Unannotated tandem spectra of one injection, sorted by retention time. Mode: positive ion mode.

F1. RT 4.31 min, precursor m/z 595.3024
m/z 595.2994 intensidad 93
m/z 550.2616 intensidad 35
m/z 549.2590 intensidad 100
m/z 506.2697 intensidad 16
m/z 505.2748 intensidad 15
m/z 420.1849 intensidad 17
m/z 311.1117 intensidad 20
m/z 310.1078 intensidad 73
m/z 129.1033 intensidad 8
m/z 86.0975 intensidad 10

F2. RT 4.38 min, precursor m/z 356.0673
m/z 263.0101 intensidad 22
m/z 256.9658 intensidad 28
m/z 253.0442 intensidad 23
m/z 244.0376 intensidad 26
m/z 237.0338 intensidad 53
m/z 225.0650 intensidad 27
m/z 219.0230 intensidad 100
m/z 208.0584 intensidad 24
m/z 207.0551 intensidad 94
m/z 179.0602 intensidad 37

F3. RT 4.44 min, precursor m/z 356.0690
m/z 255.0418 intensidad 15
m/z 253.0431 intensidad 40
m/z 244.0404 intensidad 37
m/z 238.0361 intensidad 13
m/z 237.0351 intensidad 40
m/z 225.0644 intensidad 21
m/z 219.0233 intensidad 67
m/z 208.0599 intensidad 19
m/z 207.0551 intensidad 100
m/z 179.0590 intensidad 32

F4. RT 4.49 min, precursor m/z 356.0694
m/z 256.9649 intensidad 18
m/z 253.0455 intensidad 14
m/z 244.0386 intensidad 16
m/z 237.0339 intensidad 34
m/z 225.0648 intensidad 14
m/z 220.0266 intensidad 16
m/z 219.0226 intensidad 56
m/z 208.0599 intensidad 17
m/z 207.0553 intensidad 100
m/z 179.0594 intensidad 36

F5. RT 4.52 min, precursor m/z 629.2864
m/z 629.2874 intensidad 29
m/z 585.2507 intensidad 11
m/z 584.2461 intensidad 43
m/z 583.2446 intensidad 100
m/z 539.2551 intensidad 12
m/z 466.2229 intensidad 7
m/z 420.1821 intensidad 8
m/z 311.1114 intensidad 15
m/z 310.1072 intensidad 26
m/z 186.0907 intensidad 7

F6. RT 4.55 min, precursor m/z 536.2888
m/z 536.2870 intensidad 100
m/z 521.2642 intensidad 9
m/z 433.1406 intensidad 4
m/z 365.1854 intensidad 4
m/z 315.1100 intensidad 4
m/z 236.0942 intensidad 35
m/z 223.0861 intensidad 6
m/z 211.0855 intensidad 18
m/z 210.0780 intensidad 43
m/z 126.0397 intensidad 4

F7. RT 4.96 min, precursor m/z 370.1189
m/z 370.1209 intensidad 14
m/z 352.1092 intensidad 24
m/z 211.0852 intensidad 8
m/z 210.0741 intensidad 18
m/z 209.0703 intensidad 100
m/z 198.0732 intensidad 12
m/z 197.0705 intensidad 92
m/z 175.0579 intensidad 6
m/z 174.0549 intensidad 68
m/z 162.0549 intensidad 32

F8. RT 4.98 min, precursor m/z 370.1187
m/z 370.1198 intensidad 10
m/z 353.1127 intensidad 6
m/z 352.1079 intensidad 21
m/z 210.0746 intensidad 11
m/z 209.0703 intensidad 100
m/z 198.0762 intensidad 9
m/z 197.0712 intensidad 73
m/z 175.0584 intensidad 12
m/z 174.0546 intensidad 77
m/z 162.0545 intensidad 30

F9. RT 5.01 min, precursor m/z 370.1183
m/z 370.1181 intensidad 15
m/z 352.1057 intensidad 25
m/z 210.0739 intensidad 12
m/z 209.0714 intensidad 100
m/z 198.0733 intensidad 25
m/z 197.0710 intensidad 91
m/z 175.0563 intensidad 9
m/z 174.0541 intensidad 71
m/z 163.0585 intensidad 7
m/z 162.0559 intensidad 18

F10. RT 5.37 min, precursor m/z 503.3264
m/z 261.1675 intensidad 15
m/z 260.1637 intensidad 80
m/z 245.1730 intensidad 17
m/z 244.1690 intensidad 100
m/z 242.1540 intensidad 9

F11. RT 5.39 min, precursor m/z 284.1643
m/z 284.1646 intensidad 60
m/z 198.0915 intensidad 29
m/z 196.0765 intensidad 15
m/z 184.0743 intensidad 34
m/z 175.0629 intensidad 59
m/z 172.0756 intensidad 44
m/z 160.0731 intensidad 26
m/z 159.0674 intensidad 100
m/z 158.0607 intensidad 76
m/z 130.0640 intensidad 13

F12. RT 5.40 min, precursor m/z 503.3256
m/z 261.1664 intensidad 14
m/z 260.1637 intensidad 80
m/z 245.1720 intensidad 16
m/z 244.1686 intensidad 100
m/z 242.1535 intensidad 7

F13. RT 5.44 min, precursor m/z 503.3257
m/z 261.1671 intensidad 13
m/z 260.1639 intensidad 77
m/z 245.1726 intensidad 16
m/z 244.1690 intensidad 100
m/z 242.1534 intensidad 5

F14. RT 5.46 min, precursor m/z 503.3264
m/z 261.1674 intensidad 12
m/z 260.1638 intensidad 80
m/z 245.1724 intensidad 21
m/z 244.1688 intensidad 100

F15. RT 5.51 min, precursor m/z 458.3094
m/z 458.3091 intensidad 100
m/z 287.2046 intensidad 18
m/z 286.2017 intensidad 93
m/z 259.1730 intensidad 18
m/z 258.1689 intensidad 90
m/z 240.1574 intensidad 26
m/z 212.1624 intensidad 26
m/z 184.1309 intensidad 13
m/z 182.1558 intensidad 13
m/z 154.1216 intensidad 16

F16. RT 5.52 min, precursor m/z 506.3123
m/z 506.3124 intensidad 100
m/z 449.2410 intensidad 12
m/z 295.2274 intensidad 17
m/z 277.2185 intensidad 7
m/z 237.0981 intensidad 7
m/z 236.0934 intensidad 19
m/z 212.0938 intensidad 17
m/z 211.0847 intensidad 10
m/z 210.0779 intensidad 44
m/z 137.0470 intensidad 7

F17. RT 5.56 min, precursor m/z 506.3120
m/z 506.3125 intensidad 100
m/z 491.2935 intensidad 9
m/z 449.2413 intensidad 8
m/z 421.2066 intensidad 8
m/z 295.2285 intensidad 14
m/z 250.1107 intensidad 9
m/z 236.0920 intensidad 13
m/z 212.0935 intensidad 22
m/z 211.0857 intensidad 6
m/z 210.0793 intensidad 32

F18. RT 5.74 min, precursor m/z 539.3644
m/z 282.1460 intensidad 26
m/z 271.1894 intensidad 19
m/z 270.1853 intensidad 100
m/z 268.1682 intensidad 6

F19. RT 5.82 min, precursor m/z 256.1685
m/z 256.1682 intensidad 62
m/z 188.0690 intensidad 17
m/z 186.0884 intensidad 11
m/z 186.0541 intensidad 100
m/z 185.0822 intensidad 30
m/z 184.0745 intensidad 48
m/z 175.0614 intensidad 42
m/z 172.0745 intensidad 41
m/z 159.0664 intensidad 89
m/z 146.0600 intensidad 14

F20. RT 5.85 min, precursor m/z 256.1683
m/z 256.1683 intensidad 70
m/z 188.0701 intensidad 13
m/z 186.0880 intensidad 12
m/z 186.0540 intensidad 81
m/z 185.0823 intensidad 30
m/z 184.0755 intensidad 51
m/z 175.0613 intensidad 26
m/z 172.0745 intensidad 42
m/z 159.0668 intensidad 100
m/z 146.0601 intensidad 14

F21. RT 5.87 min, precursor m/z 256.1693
m/z 256.1687 intensidad 65
m/z 188.0707 intensidad 11
m/z 186.0547 intensidad 56
m/z 185.0824 intensidad 33
m/z 184.0751 intensidad 50
m/z 175.0622 intensidad 27
m/z 174.0546 intensidad 8
m/z 172.0751 intensidad 37
m/z 159.0677 intensidad 100
m/z 146.0601 intensidad 9

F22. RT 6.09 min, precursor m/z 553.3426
m/z 290.1505 intensidad 8
m/z 287.1832 intensidad 15
m/z 286.1793 intensidad 90
m/z 270.1846 intensidad 20
m/z 269.1732 intensidad 25
m/z 268.1685 intensidad 100

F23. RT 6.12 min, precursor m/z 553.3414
m/z 287.1853 intensidad 13
m/z 286.1792 intensidad 100
m/z 271.1885 intensidad 6
m/z 270.1847 intensidad 42
m/z 269.1724 intensidad 16
m/z 268.1693 intensidad 83

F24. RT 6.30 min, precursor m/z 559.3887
m/z 289.1982 intensidad 20
m/z 288.1946 intensidad 92
m/z 273.2034 intensidad 19
m/z 272.1996 intensidad 100
m/z 271.1878 intensidad 6
m/z 270.1840 intensidad 31

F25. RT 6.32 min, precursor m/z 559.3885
m/z 289.1988 intensidad 18
m/z 288.1951 intensidad 98
m/z 273.2037 intensidad 19
m/z 272.2003 intensidad 100
m/z 271.1880 intensidad 9
m/z 270.1844 intensidad 35

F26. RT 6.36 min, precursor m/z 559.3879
m/z 294.1828 intensidad 9
m/z 292.1665 intensidad 24
m/z 289.1997 intensidad 14
m/z 288.1944 intensidad 77
m/z 273.2044 intensidad 19
m/z 272.2000 intensidad 100
m/z 271.1894 intensidad 7
m/z 270.1842 intensidad 32

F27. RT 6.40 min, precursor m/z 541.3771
m/z 273.2032 intensidad 14
m/z 272.2000 intensidad 91
m/z 271.1877 intensidad 23
m/z 270.1840 intensidad 100

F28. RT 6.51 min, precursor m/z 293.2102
m/z 236.1070 intensidad 7
m/z 210.0916 intensidad 11
m/z 198.0885 intensidad 18
m/z 196.0759 intensidad 7
m/z 186.0900 intensidad 8
m/z 185.0826 intensidad 18
m/z 184.0759 intensidad 22
m/z 172.0745 intensidad 6
m/z 159.0681 intensidad 100
m/z 95.0846 intensidad 6

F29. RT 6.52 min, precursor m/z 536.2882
m/z 536.2880 intensidad 100
m/z 521.2639 intensidad 10
m/z 490.1399 intensidad 17
m/z 408.2003 intensidad 9
m/z 236.0943 intensidad 38
m/z 225.0683 intensidad 11
m/z 211.0842 intensidad 33
m/z 210.0779 intensidad 23
m/z 207.0560 intensidad 10
m/z 184.0714 intensidad 9

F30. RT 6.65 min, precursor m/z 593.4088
m/z 299.2195 intensidad 12
m/z 298.2155 intensidad 68
m/z 297.2038 intensidad 25
m/z 296.2003 intensidad 100
m/z 185.0837 intensidad 6

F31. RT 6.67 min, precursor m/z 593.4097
m/z 299.2199 intensidad 17
m/z 298.2169 intensidad 100
m/z 297.2041 intensidad 15
m/z 296.2013 intensidad 59

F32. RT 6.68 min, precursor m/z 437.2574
m/z 180.0426 intensidad 6
m/z 179.0362 intensidad 22
m/z 167.0982 intensidad 5
m/z 147.0661 intensidad 12
m/z 131.0812 intensidad 5
m/z 130.0598 intensidad 6
m/z 129.0547 intensidad 100
m/z 106.0076 intensidad 5
m/z 105.0002 intensidad 55
m/z 77.0121 intensidad 6

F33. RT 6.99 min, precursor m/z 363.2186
m/z 195.0314 intensidad 4
m/z 177.0217 intensidad 14
m/z 106.9956 intensidad 4
m/z 104.9997 intensidad 100
m/z 73.0281 intensidad 16

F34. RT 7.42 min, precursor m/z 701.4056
m/z 701.4066 intensidad 100
m/z 556.3539 intensidad 3
m/z 555.3509 intensidad 9
m/z 531.2759 intensidad 4
m/z 503.2454 intensidad 4
m/z 410.2947 intensidad 4
m/z 409.2915 intensidad 22
m/z 333.1173 intensidad 3
m/z 315.1046 intensidad 18
m/z 184.0737 intensidad 9

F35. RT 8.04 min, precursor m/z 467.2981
m/z 467.2979 intensidad 100
m/z 335.2198 intensidad 7
m/z 325.1980 intensidad 57
m/z 307.1874 intensidad 13
m/z 298.1718 intensidad 6
m/z 297.1665 intensidad 15
m/z 279.1596 intensidad 5
m/z 183.0984 intensidad 11
m/z 140.0694 intensidad 7
m/z 126.0666 intensidad 5

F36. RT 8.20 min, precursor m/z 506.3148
m/z 506.3137 intensidad 100
m/z 487.2939 intensidad 16
m/z 295.2259 intensidad 17
m/z 250.1065 intensidad 13
m/z 236.0957 intensidad 25
m/z 225.0657 intensidad 17
m/z 212.0937 intensidad 21
m/z 211.0839 intensidad 23
m/z 210.0783 intensidad 61
m/z 207.0544 intensidad 18

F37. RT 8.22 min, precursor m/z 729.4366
m/z 729.4355 intensidad 100
m/z 583.3776 intensidad 11
m/z 532.2827 intensidad 2
m/z 531.2748 intensidad 8
m/z 438.3261 intensidad 8
m/z 437.3219 intensidad 20
m/z 333.1165 intensidad 4
m/z 315.1037 intensidad 20
m/z 239.1593 intensidad 5
m/z 184.0723 intensidad 7

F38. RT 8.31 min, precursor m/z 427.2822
m/z 427.2809 intensidad 100
m/z 315.1191 intensidad 10
m/z 295.1992 intensidad 12
m/z 270.1858 intensidad 26
m/z 251.1198 intensidad 11
m/z 236.0936 intensidad 17
m/z 211.0862 intensidad 11
m/z 210.0774 intensidad 15
m/z 147.0877 intensidad 14
m/z 146.0815 intensidad 36

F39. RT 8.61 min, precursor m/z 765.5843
m/z 763.5056 intensidad 18
m/z 628.5414 intensidad 13
m/z 627.5312 intensidad 20
m/z 440.2733 intensidad 5
m/z 410.2936 intensidad 18
m/z 409.2920 intensidad 100
m/z 325.2108 intensidad 5
m/z 185.0759 intensidad 8
m/z 184.0740 intensidad 50
m/z 164.0078 intensidad 8

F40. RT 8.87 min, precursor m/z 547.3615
m/z 547.3602 intensidad 100
m/z 545.4020 intensidad 12
m/z 545.3484 intensidad 10
m/z 288.1965 intensidad 14
m/z 249.2407 intensidad 7
m/z 232.0611 intensidad 9
m/z 165.0964 intensidad 10
m/z 144.0630 intensidad 10
m/z 127.0353 intensidad 7
m/z 81.0694 intensidad 7

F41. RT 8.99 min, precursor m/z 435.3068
m/z 435.3074 intensidad 100
m/z 219.0431 intensidad 3
m/z 213.1611 intensidad 4
m/z 211.1306 intensidad 15
m/z 209.0788 intensidad 4
m/z 200.2150 intensidad 4
m/z 189.1636 intensidad 3
m/z 150.1102 intensidad 4
m/z 142.9380 intensidad 3
m/z 80.9630 intensidad 3

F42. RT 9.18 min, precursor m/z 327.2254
m/z 327.2267 intensidad 65
m/z 288.1647 intensidad 16
m/z 285.2997 intensidad 78
m/z 284.2941 intensidad 100
m/z 254.1104 intensidad 17
m/z 186.2210 intensidad 72
m/z 149.1355 intensidad 21
m/z 111.0418 intensidad 13
m/z 98.9841 intensidad 16
m/z 97.0684 intensidad 27

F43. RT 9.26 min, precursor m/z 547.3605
m/z 547.3601 intensidad 100
m/z 406.2627 intensidad 12
m/z 405.2622 intensidad 58
m/z 377.2318 intensidad 6
m/z 339.2928 intensidad 5
m/z 307.1874 intensidad 28
m/z 263.1635 intensidad 8
m/z 233.1133 intensidad 7
m/z 211.0931 intensidad 8
m/z 165.0897 intensidad 6

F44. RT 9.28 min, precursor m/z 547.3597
m/z 547.3599 intensidad 100
m/z 406.2601 intensidad 9
m/z 405.2622 intensidad 39
m/z 377.2278 intensidad 8
m/z 375.2135 intensidad 7
m/z 307.1891 intensidad 13
m/z 298.3474 intensidad 7
m/z 234.1151 intensidad 12
m/z 233.1113 intensidad 61
m/z 205.0811 intensidad 23

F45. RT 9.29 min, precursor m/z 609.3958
m/z 609.3943 intensidad 100
m/z 607.3761 intensidad 10
m/z 477.3198 intensidad 21
m/z 468.3050 intensidad 13
m/z 467.2988 intensidad 27
m/z 335.2187 intensidad 14
m/z 325.1994 intensidad 22
m/z 307.1845 intensidad 10
m/z 297.1653 intensidad 25
m/z 225.0662 intensidad 10

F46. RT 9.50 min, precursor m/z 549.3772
m/z 549.3755 intensidad 100
m/z 408.2885 intensidad 5
m/z 407.2768 intensidad 19
m/z 380.2452 intensidad 6
m/z 379.2460 intensidad 31
m/z 361.2354 intensidad 7
m/z 353.2309 intensidad 5
m/z 335.2179 intensidad 10
m/z 264.2707 intensidad 15
m/z 237.1461 intensidad 8

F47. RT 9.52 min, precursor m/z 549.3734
m/z 549.3730 intensidad 100
m/z 407.2747 intensidad 21
m/z 380.2468 intensidad 4
m/z 379.2444 intensidad 20
m/z 361.2365 intensidad 3
m/z 335.2179 intensidad 14
m/z 264.2673 intensidad 9
m/z 260.1628 intensidad 3
m/z 237.1452 intensidad 5
m/z 98.0589 intensidad 4

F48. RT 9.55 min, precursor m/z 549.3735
m/z 549.3739 intensidad 100
m/z 408.2784 intensidad 8
m/z 407.2751 intensidad 32
m/z 379.2434 intensidad 11
m/z 336.2229 intensidad 4
m/z 335.2183 intensidad 18
m/z 298.3489 intensidad 3
m/z 264.2678 intensidad 5
m/z 237.1464 intensidad 5
m/z 116.0704 intensidad 4

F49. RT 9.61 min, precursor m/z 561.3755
m/z 561.3764 intensidad 100
m/z 559.5125 intensidad 9
m/z 559.4202 intensidad 12
m/z 520.2620 intensidad 14
m/z 519.2589 intensidad 43
m/z 312.1942 intensidad 8
m/z 302.1486 intensidad 7
m/z 286.1772 intensidad 17
m/z 264.2716 intensidad 6
m/z 249.1091 intensidad 11

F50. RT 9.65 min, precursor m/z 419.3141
m/z 419.3119 intensidad 100
m/z 321.1449 intensidad 14
m/z 255.1323 intensidad 8
m/z 232.0889 intensidad 6
m/z 221.0536 intensidad 10
m/z 210.0819 intensidad 7
m/z 181.0814 intensidad 7
m/z 146.9821 intensidad 12
m/z 122.1017 intensidad 6
m/z 119.0863 intensidad 11

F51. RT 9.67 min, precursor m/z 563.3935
m/z 563.3921 intensidad 100
m/z 561.4241 intensidad 2
m/z 561.3818 intensidad 6
m/z 327.3401 intensidad 2
m/z 327.1579 intensidad 3
m/z 299.2186 intensidad 2
m/z 286.1791 intensidad 5
m/z 284.1667 intensidad 4
m/z 277.1780 intensidad 2
m/z 251.1253 intensidad 4

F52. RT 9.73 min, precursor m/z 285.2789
m/z 202.0820 intensidad 14
m/z 201.0796 intensidad 23
m/z 200.0685 intensidad 29
m/z 188.0697 intensidad 17
m/z 187.0584 intensidad 17
m/z 186.0544 intensidad 91
m/z 176.0679 intensidad 28
m/z 175.0627 intensidad 100
m/z 174.0542 intensidad 34
m/z 146.0605 intensidad 33

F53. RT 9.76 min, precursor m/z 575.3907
m/z 575.3901 intensidad 100
m/z 573.3766 intensidad 3
m/z 434.2975 intensidad 5
m/z 433.2903 intensidad 13
m/z 406.2668 intensidad 8
m/z 405.2613 intensidad 26
m/z 361.2351 intensidad 3
m/z 335.2200 intensidad 16
m/z 263.1616 intensidad 7
m/z 211.1301 intensidad 5

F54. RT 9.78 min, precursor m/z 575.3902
m/z 575.3895 intensidad 100
m/z 519.2605 intensidad 4
m/z 434.2927 intensidad 9
m/z 433.2922 intensidad 20
m/z 406.2630 intensidad 4
m/z 405.2590 intensidad 15
m/z 387.2503 intensidad 4
m/z 335.2187 intensidad 15
m/z 264.1647 intensidad 3
m/z 263.1611 intensidad 5

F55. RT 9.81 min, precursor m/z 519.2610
m/z 519.2615 intensidad 100
m/z 517.3857 intensidad 2
m/z 501.3129 intensidad 2
m/z 487.2964 intensidad 2
m/z 469.2868 intensidad 3
m/z 399.3247 intensidad 2
m/z 260.1649 intensidad 5
m/z 251.0464 intensidad 3
m/z 242.1523 intensidad 12
m/z 240.1602 intensidad 5

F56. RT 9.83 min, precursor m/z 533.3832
m/z 533.3834 intensidad 100
m/z 531.3942 intensidad 5
m/z 495.3012 intensidad 11
m/z 419.2372 intensidad 10
m/z 417.2527 intensidad 4
m/z 377.1914 intensidad 9
m/z 363.1738 intensidad 14
m/z 307.1146 intensidad 10
m/z 251.1253 intensidad 5
m/z 195.0986 intensidad 5

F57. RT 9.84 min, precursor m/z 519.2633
m/z 519.2626 intensidad 100
m/z 517.3602 intensidad 3
m/z 469.2919 intensidad 3
m/z 364.1748 intensidad 5
m/z 361.1977 intensidad 7
m/z 260.1641 intensidad 6
m/z 251.0500 intensidad 3
m/z 242.1562 intensidad 10
m/z 240.1672 intensidad 3
m/z 197.0786 intensidad 3

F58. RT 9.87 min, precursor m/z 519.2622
m/z 519.2615 intensidad 100
m/z 517.3823 intensidad 3
m/z 363.1721 intensidad 3
m/z 361.1906 intensidad 3
m/z 276.1474 intensidad 2
m/z 260.1686 intensidad 6
m/z 242.1568 intensidad 2
m/z 240.1617 intensidad 4
m/z 240.1388 intensidad 11
m/z 225.0647 intensidad 3

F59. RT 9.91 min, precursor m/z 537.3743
m/z 537.3746 intensidad 100
m/z 498.2824 intensidad 15
m/z 497.2772 intensidad 51
m/z 441.2169 intensidad 13
m/z 381.2593 intensidad 16
m/z 377.2656 intensidad 11
m/z 363.1714 intensidad 12
m/z 353.2268 intensidad 12
m/z 349.2337 intensidad 24
m/z 258.1477 intensidad 16

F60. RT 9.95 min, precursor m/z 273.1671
m/z 273.1670 intensidad 100
m/z 271.2867 intensidad 6
m/z 232.0612 intensidad 16
m/z 228.1363 intensidad 7
m/z 189.0769 intensidad 11
m/z 188.0701 intensidad 18
m/z 159.0696 intensidad 14
m/z 158.0606 intensidad 11
m/z 147.0639 intensidad 6
m/z 111.0804 intensidad 7

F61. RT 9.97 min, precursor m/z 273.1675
m/z 273.1691 intensidad 100
m/z 232.0613 intensidad 20
m/z 217.0903 intensidad 13
m/z 216.1195 intensidad 12
m/z 215.1232 intensidad 10
m/z 191.1428 intensidad 12
m/z 188.0703 intensidad 16
m/z 175.0644 intensidad 37
m/z 160.0741 intensidad 18
m/z 159.0679 intensidad 12

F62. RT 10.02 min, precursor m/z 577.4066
m/z 577.4070 intensidad 100
m/z 575.5072 intensidad 4
m/z 435.3075 intensidad 7
m/z 408.2793 intensidad 9
m/z 407.2767 intensidad 31
m/z 381.2619 intensidad 5
m/z 379.2467 intensidad 6
m/z 364.2557 intensidad 5
m/z 363.2485 intensidad 12
m/z 237.1463 intensidad 5

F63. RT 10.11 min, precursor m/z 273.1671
m/z 273.1674 intensidad 100
m/z 232.0610 intensidad 9
m/z 229.1074 intensidad 7
m/z 215.1209 intensidad 6
m/z 186.0540 intensidad 11
m/z 175.0624 intensidad 13
m/z 172.0738 intensidad 14
m/z 159.0684 intensidad 25
m/z 146.0623 intensidad 6
m/z 86.0956 intensidad 12

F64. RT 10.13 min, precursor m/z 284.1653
m/z 284.1636 intensidad 43
m/z 212.0697 intensidad 25
m/z 200.0708 intensidad 17
m/z 199.0647 intensidad 32
m/z 188.0704 intensidad 44
m/z 186.0544 intensidad 74
m/z 176.0652 intensidad 14
m/z 175.0623 intensidad 100
m/z 174.0552 intensidad 44
m/z 146.0617 intensidad 47

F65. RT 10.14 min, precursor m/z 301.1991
m/z 301.1981 intensidad 100
m/z 255.1517 intensidad 7
m/z 240.2331 intensidad 5
m/z 198.0938 intensidad 8
m/z 191.1125 intensidad 6
m/z 175.0640 intensidad 10
m/z 174.0582 intensidad 7
m/z 159.1132 intensidad 8
m/z 159.0713 intensidad 6
m/z 157.0858 intensidad 5

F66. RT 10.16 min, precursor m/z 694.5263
m/z 694.5246 intensidad 88
m/z 692.4451 intensidad 6
m/z 523.4164 intensidad 8
m/z 522.4158 intensidad 64
m/z 412.2671 intensidad 5
m/z 258.1696 intensidad 13
m/z 241.1627 intensidad 16
m/z 240.1592 intensidad 100
m/z 222.1473 intensidad 17
m/z 184.1307 intensidad 6

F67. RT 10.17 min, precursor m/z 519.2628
m/z 519.2619 intensidad 100
m/z 517.3741 intensidad 4
m/z 364.1753 intensidad 6
m/z 363.1764 intensidad 5
m/z 268.1690 intensidad 4
m/z 258.1492 intensidad 3
m/z 251.0461 intensidad 3
m/z 242.1525 intensidad 3
m/z 238.1220 intensidad 3
m/z 123.0812 intensidad 3

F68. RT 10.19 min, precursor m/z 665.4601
m/z 665.4586 intensidad 100
m/z 523.3593 intensidad 12
m/z 505.3502 intensidad 8
m/z 495.3297 intensidad 5
m/z 477.3195 intensidad 9
m/z 382.2626 intensidad 4
m/z 381.2615 intensidad 14
m/z 363.2513 intensidad 4
m/z 353.2308 intensidad 13
m/z 335.2199 intensidad 10

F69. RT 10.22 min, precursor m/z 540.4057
m/z 540.4065 intensidad 7
m/z 538.4180 intensidad 14
m/z 497.2796 intensidad 19
m/z 276.1585 intensidad 20
m/z 261.1667 intensidad 5
m/z 260.1648 intensidad 28
m/z 259.1533 intensidad 13
m/z 258.1487 intensidad 100
m/z 256.1336 intensidad 6
m/z 159.0693 intensidad 6

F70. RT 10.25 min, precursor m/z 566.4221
m/z 566.4206 intensidad 13
m/z 310.3099 intensidad 5
m/z 305.1946 intensidad 7
m/z 304.1914 intensidad 18
m/z 290.1203 intensidad 9
m/z 288.1935 intensidad 17
m/z 287.1843 intensidad 23
m/z 286.1801 intensidad 100
m/z 284.1657 intensidad 5
m/z 260.1639 intensidad 7

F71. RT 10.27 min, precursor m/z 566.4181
m/z 566.4199 intensidad 14
m/z 310.3093 intensidad 4
m/z 304.1890 intensidad 29
m/z 288.1924 intensidad 11
m/z 287.1819 intensidad 18
m/z 286.1793 intensidad 100
m/z 284.1666 intensidad 4
m/z 260.1647 intensidad 8

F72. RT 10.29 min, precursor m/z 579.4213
m/z 579.4216 intensidad 100
m/z 577.3921 intensidad 6
m/z 410.2945 intensidad 10
m/z 409.2924 intensidad 26
m/z 392.2844 intensidad 3
m/z 391.2812 intensidad 14
m/z 381.2604 intensidad 14
m/z 363.2503 intensidad 8
m/z 239.1578 intensidad 4
m/z 211.1275 intensidad 3

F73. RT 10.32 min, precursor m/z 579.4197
m/z 579.4208 intensidad 100
m/z 577.4015 intensidad 7
m/z 438.3290 intensidad 5
m/z 437.3245 intensidad 12
m/z 410.2932 intensidad 5
m/z 409.2936 intensidad 24
m/z 381.2585 intensidad 8
m/z 363.2492 intensidad 10
m/z 286.1780 intensidad 11
m/z 211.1309 intensidad 6

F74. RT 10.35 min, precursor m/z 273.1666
m/z 273.1675 intensidad 100
m/z 189.0800 intensidad 13
m/z 188.0725 intensidad 27
m/z 186.0568 intensidad 10
m/z 175.0618 intensidad 24
m/z 173.0782 intensidad 12
m/z 172.0750 intensidad 16
m/z 172.0509 intensidad 9
m/z 159.0690 intensidad 24
m/z 146.0582 intensidad 13

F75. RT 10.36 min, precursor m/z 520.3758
m/z 518.4324 intensidad 48
m/z 284.1650 intensidad 10
m/z 269.1725 intensidad 20
m/z 268.1685 intensidad 61
m/z 261.1676 intensidad 13
m/z 260.1634 intensidad 90
m/z 259.1532 intensidad 17
m/z 258.1486 intensidad 44
m/z 242.1550 intensidad 10
m/z 240.1377 intensidad 100

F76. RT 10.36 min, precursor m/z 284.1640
m/z 284.1648 intensidad 61
m/z 212.0717 intensidad 16
m/z 200.0707 intensidad 20
m/z 199.0634 intensidad 17
m/z 188.0705 intensidad 31
m/z 186.0542 intensidad 59
m/z 175.0619 intensidad 100
m/z 174.0546 intensidad 24
m/z 147.0659 intensidad 15
m/z 146.0617 intensidad 32

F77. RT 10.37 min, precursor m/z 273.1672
m/z 273.1679 intensidad 100
m/z 232.0640 intensidad 9
m/z 188.0714 intensidad 15
m/z 175.0651 intensidad 27
m/z 172.0739 intensidad 8
m/z 159.0691 intensidad 24
m/z 148.0634 intensidad 6
m/z 147.0638 intensidad 10
m/z 146.0598 intensidad 11
m/z 99.0596 intensidad 6

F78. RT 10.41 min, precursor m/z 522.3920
m/z 261.1676 intensidad 14
m/z 260.1637 intensidad 100
m/z 258.1486 intensidad 12
m/z 242.1535 intensidad 9
m/z 241.1404 intensidad 10
m/z 240.1368 intensidad 67
m/z 183.0663 intensidad 4

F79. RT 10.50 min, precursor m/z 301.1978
m/z 301.1986 intensidad 100
m/z 255.1508 intensidad 11
m/z 198.0820 intensidad 6
m/z 146.0603 intensidad 5
m/z 109.0654 intensidad 5

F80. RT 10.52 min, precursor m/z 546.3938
m/z 298.3513 intensidad 8
m/z 294.1877 intensidad 19
m/z 270.1853 intensidad 15
m/z 268.1701 intensidad 31
m/z 267.1596 intensidad 7
m/z 266.1539 intensidad 30
m/z 262.1713 intensidad 7
m/z 261.1707 intensidad 11
m/z 260.1637 intensidad 100
m/z 197.0804 intensidad 12

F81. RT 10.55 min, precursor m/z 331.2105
m/z 331.2097 intensidad 100
m/z 98.9835 intensidad 4
m/z 95.0845 intensidad 5
m/z 91.0523 intensidad 11
m/z 82.0734 intensidad 5

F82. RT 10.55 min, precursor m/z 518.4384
m/z 518.4378 intensidad 100
m/z 516.3857 intensidad 4
m/z 420.2392 intensidad 4
m/z 266.1520 intensidad 4
m/z 260.1635 intensidad 5
m/z 258.1517 intensidad 33
m/z 240.1363 intensidad 4
m/z 235.1143 intensidad 4
m/z 133.0658 intensidad 6
m/z 124.0809 intensidad 5

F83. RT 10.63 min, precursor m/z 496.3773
m/z 494.3451 intensidad 13
m/z 261.1676 intensidad 16
m/z 260.1645 intensidad 100

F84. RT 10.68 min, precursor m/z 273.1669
m/z 273.1655 intensidad 100
m/z 256.1305 intensidad 4
m/z 175.0617 intensidad 19
m/z 173.0791 intensidad 5
m/z 172.0757 intensidad 19
m/z 160.0710 intensidad 8
m/z 159.0666 intensidad 26
m/z 158.8883 intensidad 7
m/z 146.0586 intensidad 5
m/z 121.0999 intensidad 4

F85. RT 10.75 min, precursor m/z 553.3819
m/z 553.3828 intensidad 51
m/z 315.1738 intensidad 6
m/z 314.1797 intensidad 21
m/z 313.1766 intensidad 100
m/z 263.1951 intensidad 5

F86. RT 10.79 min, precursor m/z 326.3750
m/z 326.3737 intensidad 100
m/z 187.2250 intensidad 4
m/z 186.2202 intensidad 23
m/z 184.2028 intensidad 5
m/z 174.0495 intensidad 2
m/z 169.0473 intensidad 2
m/z 138.0623 intensidad 2
m/z 132.0869 intensidad 2
m/z 98.9847 intensidad 3
m/z 85.0982 intensidad 4

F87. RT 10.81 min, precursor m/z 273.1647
m/z 273.1655 intensidad 100
m/z 232.0510 intensidad 7
m/z 188.0704 intensidad 18
m/z 186.0529 intensidad 11
m/z 175.0591 intensidad 6
m/z 172.9430 intensidad 10
m/z 160.0720 intensidad 7
m/z 159.0667 intensidad 29
m/z 146.0596 intensidad 5
m/z 144.0873 intensidad 9

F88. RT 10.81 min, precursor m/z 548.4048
m/z 287.1826 intensidad 22
m/z 286.1774 intensidad 100

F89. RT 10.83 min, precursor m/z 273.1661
m/z 273.1653 intensidad 100
m/z 217.1009 intensidad 7
m/z 189.0777 intensidad 15
m/z 186.0558 intensidad 17
m/z 175.0591 intensidad 7
m/z 172.0751 intensidad 11
m/z 150.0578 intensidad 7
m/z 147.0646 intensidad 6
m/z 135.1177 intensidad 6
m/z 82.8779 intensidad 6

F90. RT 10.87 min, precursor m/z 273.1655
m/z 273.1651 intensidad 100
m/z 213.1479 intensidad 5
m/z 200.0718 intensidad 10
m/z 175.0601 intensidad 8
m/z 174.0553 intensidad 6
m/z 172.0710 intensidad 5
m/z 160.0733 intensidad 8
m/z 159.0676 intensidad 6
m/z 157.0493 intensidad 5
m/z 146.0563 intensidad 6

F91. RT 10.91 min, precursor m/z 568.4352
m/z 568.4365 intensidad 28
m/z 548.5389 intensidad 8
m/z 311.3177 intensidad 6
m/z 304.1878 intensidad 19
m/z 287.1853 intensidad 24
m/z 286.1790 intensidad 100
m/z 282.2786 intensidad 12
m/z 265.2708 intensidad 19
m/z 264.2684 intensidad 72
m/z 252.2708 intensidad 8

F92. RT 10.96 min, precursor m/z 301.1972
m/z 301.1988 intensidad 100
m/z 190.0860 intensidad 6
m/z 188.0681 intensidad 5
m/z 186.0875 intensidad 5
m/z 186.0522 intensidad 11
m/z 176.0656 intensidad 6
m/z 159.1176 intensidad 5
m/z 159.0706 intensidad 6
m/z 147.1145 intensidad 5
m/z 117.0725 intensidad 6

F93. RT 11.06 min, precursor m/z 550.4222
m/z 286.1760 intensidad 12
m/z 270.1830 intensidad 16
m/z 269.1718 intensidad 24
m/z 268.1674 intensidad 100
m/z 183.0676 intensidad 5

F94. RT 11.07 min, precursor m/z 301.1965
m/z 301.1960 intensidad 100
m/z 256.0962 intensidad 5
m/z 255.1572 intensidad 4
m/z 242.1744 intensidad 4
m/z 202.1145 intensidad 4
m/z 178.0510 intensidad 5
m/z 147.0586 intensidad 4
m/z 146.0597 intensidad 4
m/z 124.0727 intensidad 4
m/z 117.0706 intensidad 8

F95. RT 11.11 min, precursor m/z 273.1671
m/z 273.1682 intensidad 100
m/z 232.0596 intensidad 27
m/z 175.0616 intensidad 12
m/z 172.0767 intensidad 11
m/z 159.0689 intensidad 6
m/z 124.0894 intensidad 8
m/z 122.1050 intensidad 7
m/z 112.9801 intensidad 8
m/z 108.0504 intensidad 6
m/z 97.1060 intensidad 5

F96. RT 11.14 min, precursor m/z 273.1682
m/z 273.1680 intensidad 100
m/z 232.0627 intensidad 16
m/z 230.2469 intensidad 5
m/z 189.1223 intensidad 5
m/z 185.0824 intensidad 5
m/z 183.1025 intensidad 5
m/z 175.0629 intensidad 14
m/z 172.0759 intensidad 11
m/z 159.0676 intensidad 13
m/z 109.0610 intensidad 5

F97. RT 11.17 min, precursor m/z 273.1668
m/z 273.1682 intensidad 100
m/z 256.1375 intensidad 6
m/z 232.0631 intensidad 17
m/z 213.0822 intensidad 5
m/z 175.0625 intensidad 5
m/z 173.0800 intensidad 9
m/z 160.0710 intensidad 7
m/z 159.0650 intensidad 9
m/z 144.0773 intensidad 7
m/z 139.0519 intensidad 5

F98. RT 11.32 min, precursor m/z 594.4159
m/z 594.4164 intensidad 100
m/z 592.4037 intensidad 5
m/z 592.3616 intensidad 2
m/z 580.3998 intensidad 4
m/z 579.3947 intensidad 8
m/z 315.2109 intensidad 2
m/z 314.2162 intensidad 1
m/z 225.1073 intensidad 1
m/z 210.0767 intensidad 3
m/z 185.0774 intensidad 1

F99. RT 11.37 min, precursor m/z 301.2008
m/z 301.1988 intensidad 100
m/z 240.2386 intensidad 9
m/z 146.0631 intensidad 6
m/z 100.0719 intensidad 4
m/z 92.0255 intensidad 5

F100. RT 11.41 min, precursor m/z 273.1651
m/z 273.1648 intensidad 100
m/z 232.0609 intensidad 10
m/z 230.1419 intensidad 9
m/z 214.0900 intensidad 8
m/z 176.0694 intensidad 5
m/z 175.0598 intensidad 8
m/z 173.0780 intensidad 8
m/z 159.0693 intensidad 12
m/z 134.0912 intensidad 4
m/z 94.0689 intensidad 5

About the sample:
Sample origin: Pseudomonas aeruginosa
Instrument: impact
Porcine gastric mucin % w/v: 1
Time: 72 h
Medium: ASMDM artificial sputum medium
Strain: PAO1
Setting: static 24-well plate, 37 C
Dataset: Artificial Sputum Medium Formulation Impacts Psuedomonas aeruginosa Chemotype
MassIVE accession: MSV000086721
